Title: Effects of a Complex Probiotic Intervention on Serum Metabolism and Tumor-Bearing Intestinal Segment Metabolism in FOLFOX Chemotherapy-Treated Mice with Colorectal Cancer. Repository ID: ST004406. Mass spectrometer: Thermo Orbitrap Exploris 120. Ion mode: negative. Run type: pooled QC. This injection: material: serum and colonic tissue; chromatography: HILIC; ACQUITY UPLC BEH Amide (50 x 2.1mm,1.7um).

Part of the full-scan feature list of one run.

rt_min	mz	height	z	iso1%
0.19	141.016	4.3e6	-	-
0.21	666.057	2.8e7	1	46
0.21	98.949	8.2e6	-	-
0.21	353.825	4.1e6	-	-
0.22	188.985	1.3e8	1	7
0.22	349.001	3.4e7	1	16
0.22	204.980	8.7e6	-	-
0.22	335.058	7.6e6	-	-
0.22	489.275	5.4e6	-	-
0.22	245.011	2.5e6	-	-
0.23	465.302	1.6e9	1	30
0.23	172.991	5.5e8	1	6
0.23	187.006	4.1e8	1	8
0.23	201.022	1.5e8	1	8
0.23	479.318	5.4e7	1	34
0.23	477.302	3.7e7	1	30
0.23	333.006	3.6e7	1	16
0.23	265.147	3.1e7	-	-
0.23	493.333	2.5e7	-	-
0.23	203.001	2.2e7	1	11
0.23	463.286	1.4e7	-	-
0.23	491.318	9.6e6	-	-
0.23	293.178	9.3e6	1	17
0.23	505.333	7.7e6	-	-
0.23	245.048	7.5e6	-	-
0.23	363.016	7.4e6	1	12
0.23	309.173	6.3e6	-	-
0.23	337.037	5.4e6	-	-
0.23	259.081	5.1e6	-	-
0.23	107.050	4.8e6	-	-
0.23	173.990	4.0e6	-	-
0.23	109.029	2.2e6	-	-
0.23	253.049	2.1e6	-	-
0.24	311.167	2.0e8	1	17
0.24	325.183	1.9e8	1	19
0.24	321.042	1.4e8	1	16
0.24	339.198	1.2e8	1	22
0.24	481.297	6.5e6	-	-
0.24	153.018	4.6e6	-	-
0.24	353.032	3.8e6	-	-
0.24	509.327	2.5e6	-	-
0.25	297.151	5.3e7	1	20
0.25	425.010	1.8e7	-	-
0.25	446.992	1.7e7	1	19
0.25	188.001	1.3e7	-	-
0.25	79.957	1.2e7	-	-
0.25	291.958	8.8e6	-	-
0.25	462.965	8.6e6	-	-
0.25	126.904	7.1e6	-	-
0.25	132.045	6.3e6	-	-
0.25	247.027	3.4e6	-	-
0.26	212.001	2.6e9	1	8
0.26	223.027	2.0e8	-	-
0.26	239.058	1.7e8	-	-
0.26	313.077	1.2e8	1	22
0.26	165.040	1.1e8	1	3
0.26	297.046	4.1e7	-	-
0.26	112.985	3.1e7	-	-
0.26	574.448	3.1e7	1	35
0.26	224.026	2.5e7	1	8
0.26	240.058	2.0e7	1	6
0.26	91.022	1.9e7	-	-
0.26	225.024	1.9e7	-	-
0.26	425.162	1.8e7	-	-
0.26	241.055	1.7e7	-	-
0.26	217.016	1.7e7	-	-
0.26	588.464	1.6e7	1	30
0.26	166.040	1.2e7	-	-
0.26	616.459	1.1e7	-	-
0.26	298.045	9.1e6	-	-
0.26	675.517	8.8e6	1	44
0.26	560.433	8.2e6	-	-
0.26	373.044	7.8e6	1	30
0.26	699.517	7.2e6	-	-
0.26	299.025	6.8e6	-	-
0.26	746.164	6.6e6	-	-
0.26	371.064	5.9e6	-	-
0.26	701.532	5.8e6	-	-
0.26	498.099	5.8e6	-	-
0.26	470.067	5.6e6	-	-
0.26	79.955	5.4e6	-	-
0.26	149.009	4.9e6	-	-
0.26	822.183	4.8e6	-	-
0.26	821.184	4.6e6	-	-
0.26	895.202	4.6e6	1	82
0.26	725.532	4.4e6	-	-
0.26	299.041	4.3e6	-	-
0.26	627.517	4.2e6	-	-
0.26	723.517	3.9e6	-	-
0.26	1010.752	3.5e6	1	45
0.26	672.146	3.4e6	-	-
0.26	447.062	3.2e6	-	-
0.26	969.220	2.8e6	-	-
0.26	91.020	2.7e6	-	-
0.26	985.742	2.7e6	-	-
0.26	294.004	2.4e6	-	-
0.26	206.996	2.1e6	-	-
0.27	653.298	3.9e7	1	37
0.27	602.444	2.5e7	1	34
0.27	677.532	1.6e7	1	46
0.27	651.518	9.5e6	-	-
0.27	679.547	9.0e6	1	38
0.27	653.533	6.1e6	1	36
0.27	233.011	5.0e6	-	-
0.27	279.994	3.3e6	-	-
0.27	1012.768	2.6e6	-	-
0.29	181.991	4.2e7	-	-
0.29	158.060	3.8e7	-	-
0.29	413.197	1.7e7	1	26
0.30	195.138	2.1e7	-	-
0.30	429.193	1.8e7	-	-
0.30	144.045	1.5e7	-	-
0.31	279.232	2.3e9	1	19
0.31	281.247	2.1e9	1	19
0.31	327.232	1.0e9	-	-
0.31	303.232	7.5e8	-	-
0.31	283.263	5.3e8	1	19
0.31	561.486	1.3e8	1	41
0.31	329.247	1.2e8	-	-
0.31	563.502	1.1e8	-	-
0.31	305.247	9.2e7	-	-
0.31	309.278	7.9e7	-	-
0.31	559.471	7.5e7	1	41
0.31	537.487	6.8e7	-	-
0.31	535.471	6.7e7	1	38
0.31	331.263	5.2e7	-	-
0.31	307.263	4.7e7	-	-
0.31	137.024	4.2e7	-	-
0.31	293.175	2.5e7	-	-
0.31	297.242	2.5e7	-	-
0.31	355.262	2.1e7	-	-
0.31	607.470	2.1e7	-	-
0.31	311.294	1.8e7	-	-
0.31	631.471	1.7e7	-	-
0.31	297.279	1.3e7	1	18
0.31	357.278	1.1e7	-	-
0.31	533.455	1.1e7	1	38
0.31	557.455	1.0e7	-	-
0.31	509.455	6.6e6	-	-
0.31	774.540	5.7e6	1	35
0.31	339.325	5.2e6	-	-
0.31	747.513	4.6e6	-	-
0.31	337.309	4.5e6	-	-
0.31	365.340	4.4e6	-	-
0.31	367.357	3.8e6	-	-
0.31	333.278	3.6e6	-	-
0.31	359.294	3.0e6	-	-
0.32	816.572	5.2e7	-	-
0.32	864.571	2.1e7	-	-
0.32	818.587	2.1e7	-	-
0.32	840.571	1.9e7	1	50
0.32	237.148	4.2e6	-	-
0.33	405.225	2.2e6	-	-
0.34	819.547	1.4e7	1	49
0.34	847.577	1.1e7	1	48
0.34	821.560	6.9e6	-	-
0.34	843.546	4.6e6	-	-
0.34	871.577	4.5e6	-	-
0.34	867.546	4.5e6	1	52
0.34	761.578	3.7e6	-	-
0.34	764.552	3.6e6	-	-
0.34	1088.817	3.3e6	-	-
0.34	146.965	2.6e6	-	-
0.35	249.006	1.1e7	-	-
0.35	1038.803	6.9e6	-	-
0.35	281.227	5.7e6	-	-
0.35	1064.819	4.1e6	-	-
0.35	1066.834	4.0e6	1	71
0.35	1041.824	3.2e6	1	67
0.35	1062.804	3.2e6	1	49
0.35	427.268	2.6e6	-	-
0.36	254.980	7.5e7	1	8
0.36	429.193	9.9e6	1	27
0.36	377.235	9.2e6	1	21
0.36	375.219	8.3e6	1	18
0.36	175.024	3.1e6	-	-
0.36	625.445	3.0e6	-	-
0.36	379.251	2.9e6	-	-
0.36	429.284	2.6e6	-	-
0.36	1087.808	2.1e6	-	-
0.37	585.485	7.6e6	1	43
0.37	673.444	3.6e6	-	-
0.37	567.532	3.5e6	1	59
0.37	581.453	3.1e6	-	-
0.37	415.214	2.3e6	-	-
0.38	327.231	5.6e8	1	24
0.38	277.216	1.2e8	-	-
0.38	561.486	6.1e7	1	45
0.38	559.471	4.3e7	1	39
0.38	427.178	3.4e7	1	27
0.38	269.247	2.9e7	-	-
0.38	344.152	2.0e7	-	-
0.38	655.470	1.8e7	-	-
0.38	539.502	1.6e7	1	38
0.38	631.469	1.3e7	1	43
0.38	538.490	1.2e7	-	-
0.38	607.470	1.1e7	-	-
0.38	583.470	9.1e6	1	50
0.38	609.485	8.0e6	1	37
0.38	657.482	4.8e6	-	-
0.38	182.045	3.8e6	-	-
0.38	279.206	3.5e6	-	-
0.38	629.451	3.4e6	-	-
0.38	611.500	3.2e6	-	-
0.38	279.263	2.9e6	-	-
0.38	605.453	2.8e6	-	-
0.38	588.505	2.3e6	-	-
0.40	255.232	1.8e9	1	17
0.40	253.216	1.7e8	1	17
0.40	227.200	9.2e7	1	16
0.40	535.471	5.1e7	1	36
0.40	511.471	4.3e7	1	40
0.40	241.216	2.2e7	1	9
0.40	263.022	2.2e7	1	12
0.40	251.201	1.2e7	1	18
0.40	533.455	9.6e6	1	37
0.40	249.185	9.0e6	-	-
0.40	171.055	8.9e6	-	-
0.40	557.454	8.2e6	1	37
0.40	351.219	7.9e6	1	20
0.40	509.455	7.6e6	-	-
0.40	275.200	4.4e6	-	-
0.40	330.136	4.3e6	-	-
0.40	325.216	3.8e6	-	-
0.40	167.060	3.3e6	-	-
0.40	173.071	3.0e6	-	-
0.40	239.200	2.5e6	-	-
0.41	317.211	7.6e7	1	21
0.41	345.242	2.7e7	-	-
0.41	347.257	2.5e7	-	-
0.41	225.185	1.8e7	-	-
0.41	223.169	1.4e7	-	-
0.41	151.039	8.3e6	-	-
0.41	197.154	5.8e6	-	-
0.41	403.268	4.2e6	-	-
0.42	319.226	1.3e9	1	21
0.42	343.226	1.2e8	1	23
0.42	321.242	2.3e7	-	-
0.42	271.226	2.1e7	1	17
0.42	883.529	1.5e7	1	52
0.42	248.079	5.1e6	-	-
0.42	773.530	4.1e6	-	-
0.42	205.034	4.0e6	-	-
0.42	149.024	3.2e6	-	-
0.42	116.928	2.4e6	-	-
0.43	297.242	5.9e7	1	19
0.43	295.226	5.7e7	1	19
0.43	157.123	4.8e7	-	-
0.43	293.174	3.5e7	-	-
0.43	299.258	2.0e7	-	-
0.43	293.211	8.8e6	-	-
0.43	269.211	8.2e6	1	21
0.43	169.122	5.9e6	-	-
0.43	221.153	5.2e6	-	-
0.43	359.221	4.6e6	-	-
0.43	747.513	3.1e6	1	45
0.43	449.289	2.9e6	-	-
0.44	129.055	4.3e8	1	1
0.44	241.180	3.7e7	1	16
0.44	239.164	2.9e7	-	-
0.44	335.221	2.4e7	1	22
0.44	185.117	1.1e7	1	10
0.44	158.201	8.7e6	-	-
0.44	279.195	8.4e6	1	20
0.44	267.195	7.0e6	-	-
0.44	333.206	2.7e6	-	-
0.44	361.236	2.5e6	-	-
0.45	431.209	3.3e7	1	25
0.45	447.132	1.0e7	1	19
0.45	758.575	9.8e6	-	-
0.45	187.133	4.4e6	-	-
0.45	143.107	3.7e6	-	-
0.45	94.980	3.0e6	-	-
0.45	243.195	2.8e6	-	-
0.45	337.236	2.5e6	1	24
0.45	196.027	2.4e6	-	-
0.46	251.128	3.9e6	-	-
0.46	762.581	2.8e6	1	35
0.46	443.173	2.3e6	1	26
0.47	80.916	1.1e8	-	-
0.47	202.050	3.4e7	1	11
0.47	297.133	1.1e7	1	14
0.47	213.148	4.5e6	-	-
0.47	357.154	2.8e6	-	-
0.47	377.059	2.5e6	-	-
0.47	379.057	2.4e6	-	-
0.48	78.918	1.0e8	-	-
0.48	313.237	5.6e6	1	20
0.48	866.506	2.6e6	1	45
0.48	864.508	2.2e6	1	54
0.49	115.039	8.3e7	1	6
0.49	761.578	5.6e6	-	-
0.49	815.527	4.4e6	1	43
0.51	80.916	9.7e7	-	-
0.51	207.102	4.9e6	1	14
0.51	253.143	4.6e6	1	17
0.51	359.185	4.3e6	1	24
0.51	423.237	3.9e6	1	24
0.53	78.919	3.6e7	-	-
0.53	141.016	3.1e6	-	-
0.53	315.253	2.5e6	1	23
0.54	876.608	5.1e6	1	54
0.54	113.024	4.9e6	-	-
0.54	906.660	2.6e6	-	-
0.55	892.603	1.1e8	1	55
0.55	890.587	2.0e7	1	53
0.55	824.577	5.5e6	1	48
0.55	149.060	5.3e6	1	9
0.55	99.178	4.9e6	-	-
0.55	183.065	4.4e6	-	-
0.55	895.579	4.2e6	1	48
0.55	852.609	4.0e6	1	45
0.55	848.577	3.9e6	1	54
0.55	115.076	3.3e6	-	-
0.55	187.133	2.5e6	1	13
0.55	99.290	2.5e6	-	-
0.55	850.594	2.4e6	1	62
0.55	888.572	2.3e6	1	48
0.55	151.050	2.3e6	-	-
0.56	868.603	1.2e8	1	52
0.56	802.571	1.1e7	1	55
0.56	248.079	7.8e6	2	24
0.56	96.512	5.3e6	-	-
0.56	878.584	3.8e6	1	56
0.56	871.578	3.5e6	1	62
0.56	96.623	2.6e6	-	-
0.57	864.572	1.5e8	1	52
0.57	774.540	5.6e7	1	48
0.57	111.019	3.6e7	1	4
0.57	772.525	1.6e7	1	52
0.57	778.570	1.4e7	1	48
0.57	804.586	8.9e6	1	49
0.57	96.064	6.5e6	-	-
0.57	760.525	3.8e6	1	38
0.57	867.547	3.8e6	-	-
0.57	854.583	3.7e6	1	63
0.57	96.175	3.1e6	-	-
0.57	843.547	2.6e6	-	-
0.57	86.060	2.3e6	-	-
0.57	770.508	2.3e6	1	41
0.58	840.572	1.0e8	1	51
0.58	746.509	7.8e7	1	45
0.58	722.509	4.2e7	1	43
0.58	750.540	4.2e7	1	48
0.58	748.523	3.0e7	1	44
0.58	776.554	2.6e7	1	47
0.58	780.587	7.0e6	1	52
0.58	93.397	4.4e6	-	-
0.58	82.946	3.3e6	-	-
0.58	858.619	2.9e6	1	46
0.58	736.525	2.3e6	1	48
0.59	844.603	1.2e8	1	50
0.59	790.533	9.4e6	1	52
0.59	93.845	5.1e6	-	-
0.59	788.518	4.5e6	1	44
0.59	847.579	3.0e6	-	-
0.59	93.957	2.5e6	-	-
0.60	830.587	6.2e6	1	47
0.60	90.842	5.0e6	-	-
0.60	241.082	3.2e6	-	-
0.62	816.573	2.6e8	1	50
0.62	90.731	1.2e7	-	-
0.62	814.556	2.9e6	1	45
0.62	90.954	2.7e6	-	-
0.63	501.298	2.3e6	1	35
0.64	762.504	2.8e7	1	50
0.64	766.535	1.8e7	1	45
0.64	738.504	1.7e7	1	47
0.64	698.510	1.2e7	1	45
0.64	726.540	1.1e7	1	51
0.64	700.525	1.1e7	1	37
0.64	724.522	9.9e6	1	42
0.64	819.548	7.5e6	1	53
0.64	101.024	5.2e6	-	-
0.64	754.569	3.4e6	1	46
0.64	802.557	2.2e6	1	49
0.65	255.232	2.2e7	1	19
0.65	742.535	1.9e7	1	43
0.65	281.247	1.8e7	1	20
0.65	279.231	1.6e7	1	17
0.65	714.504	1.5e7	1	44
0.65	792.573	1.4e7	1	47
0.65	728.556	1.3e7	1	47
0.65	740.519	1.1e7	1	40
0.65	283.263	9.1e6	1	22
0.65	716.519	8.0e6	1	40
0.65	165.055	6.8e6	1	10
0.65	188.071	6.6e6	1	11
0.65	329.174	6.1e6	1	22
0.65	756.587	4.6e6	1	46
0.65	271.190	4.4e6	1	18
0.65	331.190	4.4e6	1	18
0.65	463.341	3.5e6	1	29
0.65	307.093	3.1e6	-	-
0.65	285.206	2.5e6	-	-
0.65	860.560	2.4e6	1	43
0.65	509.237	2.3e6	1	36
0.66	121.029	5.8e6	-	-
0.66	159.102	5.3e6	-	-
0.66	171.102	5.0e6	1	10
